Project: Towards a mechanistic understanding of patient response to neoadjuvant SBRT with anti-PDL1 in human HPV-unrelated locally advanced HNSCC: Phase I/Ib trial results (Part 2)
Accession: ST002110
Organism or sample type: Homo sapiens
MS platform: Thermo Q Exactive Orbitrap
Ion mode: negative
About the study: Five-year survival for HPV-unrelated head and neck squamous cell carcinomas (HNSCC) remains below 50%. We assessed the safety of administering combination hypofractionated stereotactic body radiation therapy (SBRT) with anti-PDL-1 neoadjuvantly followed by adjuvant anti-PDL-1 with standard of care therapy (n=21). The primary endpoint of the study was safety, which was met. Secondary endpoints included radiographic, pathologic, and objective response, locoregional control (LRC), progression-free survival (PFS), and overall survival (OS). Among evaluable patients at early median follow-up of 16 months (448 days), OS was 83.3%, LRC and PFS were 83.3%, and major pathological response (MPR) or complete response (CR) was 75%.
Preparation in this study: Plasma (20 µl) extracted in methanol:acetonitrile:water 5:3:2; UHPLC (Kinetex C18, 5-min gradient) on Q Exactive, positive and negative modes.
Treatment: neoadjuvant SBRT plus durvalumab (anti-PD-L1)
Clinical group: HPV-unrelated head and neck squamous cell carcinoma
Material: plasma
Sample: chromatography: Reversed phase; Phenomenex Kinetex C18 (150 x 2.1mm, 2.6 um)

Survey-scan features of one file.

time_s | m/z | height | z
109 | 222.066 | 1.4e4 | -
109 | 302.197 | 1.2e4 | -
110 | 277.051 | 1.8e5 | -
110 | 246.905 | 1.8e5 | -
110 | 244.908 | 1.6e5 | -
110 | 143.107 | 1.2e5 | -
110 | 345.050 | 9.1e4 | 1
110 | 199.133 | 8.6e4 | -
110 | 267.073 | 5.7e4 | -
110 | 443.141 | 4.8e4 | 1
110 | 399.221 | 3.2e4 | -
110 | 302.073 | 2.2e4 | -
110 | 399.919 | 2.2e4 | -
110 | 76.968 | 2.0e4 | -
110 | 329.109 | 1.7e4 | -
110 | 196.842 | 1.5e4 | -
110 | 552.331 | 1.3e4 | -
110 | 307.065 | 1.3e4 | -
110 | 281.248 | 1.2e4 | -
110 | 84.020 | 9.3e3 | -
110 | 227.128 | 1.7e5 | 1
110 | 564.331 | 1.6e5 | 1
110 | 221.067 | 1.4e5 | -
110 | 253.108 | 1.2e5 | -
110 | 195.102 | 9.3e4 | -
110 | 425.200 | 8.8e4 | -
110 | 578.346 | 7.1e4 | 1
110 | 135.894 | 6.4e4 | -
110 | 151.039 | 5.5e4 | -
110 | 590.346 | 5.1e4 | -
110 | 276.054 | 3.7e4 | -
110 | 132.899 | 3.1e4 | -
110 | 297.065 | 2.9e4 | -
110 | 265.093 | 2.8e4 | -
110 | 604.362 | 2.7e4 | -
110 | 273.171 | 2.7e4 | -
110 | 287.186 | 2.4e4 | -
110 | 401.916 | 2.3e4 | -
110 | 158.911 | 2.2e4 | -
110 | 570.368 | 2.1e4 | -
110 | 137.891 | 2.0e4 | -
110 | 167.107 | 1.8e4 | -
110 | 608.318 | 1.8e4 | -
110 | 136.015 | 1.8e4 | -
110 | 305.032 | 1.8e4 | -
110 | 253.093 | 1.6e4 | -
110 | 135.970 | 1.5e4 | -
110 | 261.026 | 1.5e4 | -
110 | 278.051 | 1.5e4 | -
110 | 201.025 | 1.5e4 | -
110 | 118.931 | 1.4e4 | -
110 | 251.113 | 1.4e4 | -
110 | 281.088 | 1.2e4 | -
110 | 171.946 | 1.2e4 | -
110 | 335.021 | 1.2e4 | -
110 | 132.867 | 1.0e4 | -
111 | 149.060 | 6.9e4 | -
111 | 636.350 | 1.4e4 | -
111 | 290.197 | 1.1e5 | -
111 | 272.187 | 4.1e4 | -
111 | 281.139 | 2.1e4 | -
111 | 249.113 | 2.0e4 | -
112 | 412.966 | 1.1e5 | -
112 | 251.129 | 4.9e4 | -
112 | 213.149 | 3.6e4 | -
112 | 245.082 | 1.6e4 | -
112 | 531.305 | 1.3e4 | -
112 | 165.040 | 1.1e5 | -
112 | 253.144 | 5.8e4 | -
112 | 211.133 | 2.9e4 | -
112 | 153.867 | 2.5e4 | -
112 | 293.140 | 2.3e4 | -
112 | 92.926 | 2.2e4 | -
112 | 209.118 | 2.0e4 | -
112 | 205.107 | 1.6e4 | -
112 | 94.924 | 1.4e4 | -
113 | 243.009 | 1.0e5 | -
113 | 132.991 | 3.7e4 | -
113 | 156.057 | 2.4e4 | -
113 | 193.086 | 1.8e4 | -
113 | 92.032 | 8.1e3 | -
113 | 136.890 | 1.5e5 | -
113 | 237.098 | 1.1e5 | -
113 | 278.153 | 6.8e4 | -
113 | 161.099 | 6.8e4 | -
113 | 197.807 | 6.1e4 | -
113 | 195.810 | 5.6e4 | -
113 | 359.065 | 5.6e4 | -
113 | 169.122 | 4.6e4 | -
113 | 199.804 | 3.1e4 | -
113 | 225.149 | 2.8e4 | -
113 | 223.028 | 2.2e4 | -
113 | 378.241 | 1.8e4 | -
113 | 160.910 | 1.6e4 | -
113 | 155.865 | 1.6e4 | -
113 | 256.236 | 1.5e4 | -
113 | 127.112 | 1.5e4 | -
113 | 301.202 | 1.4e4 | -
113 | 123.901 | 1.4e4 | -
113 | 313.114 | 1.2e4 | -
